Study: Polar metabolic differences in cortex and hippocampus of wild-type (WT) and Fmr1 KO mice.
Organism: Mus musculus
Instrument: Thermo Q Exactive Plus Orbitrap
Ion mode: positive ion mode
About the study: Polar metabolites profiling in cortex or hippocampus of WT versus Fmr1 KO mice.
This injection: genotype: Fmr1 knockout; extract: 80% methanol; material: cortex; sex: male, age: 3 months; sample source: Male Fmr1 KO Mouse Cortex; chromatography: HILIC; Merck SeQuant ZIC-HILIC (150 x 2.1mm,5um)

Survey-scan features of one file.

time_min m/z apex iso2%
12.80 118.086 5.6e6 -
12.83 175.119 2.8e6 -
12.95 175.119 2.0e7 -
13.07 137.071 2.2e6 -
13.09 175.119 4.5e7 -
13.09 88.076 3.4e6 -
13.17 158.092 8.7e5 -
13.22 176.116 8.1e5 -
13.24 175.119 5.2e7 -
13.24 130.098 6.6e5 -
13.26 988.524 6.0e5 -
13.34 104.107 9.9e5 -
13.72 118.086 6.4e6 -
13.72 189.135 9.1e5 -
13.75 104.107 2.8e6 -
13.75 157.079 1.8e6 -
13.75 144.982 9.0e5 -
13.75 185.111 7.3e5 -
13.75 215.154 7.3e5 -
13.97 118.086 6.1e6 -
14.26 119.086 7.6e5 -
14.28 118.086 6.1e6 -
14.82 123.055 2.8e6 -
14.84 118.086 6.2e6 -
14.89 113.108 2.1e6 -
15.23 123.055 2.7e6 -
15.40 88.076 4.0e6 -
15.43 113.108 2.0e6 -
15.45 123.055 2.8e6 -
15.57 119.086 9.2e5 -
15.70 88.076 4.1e6 -
15.72 118.086 7.0e6 -
15.72 113.108 2.3e6 -
16.16 88.076 4.2e6 -
16.16 123.055 2.9e6 -
16.16 113.108 2.2e6 -
16.26 118.086 6.8e6 -
16.28 104.107 6.0e5 -
16.38 113.108 2.2e6 -
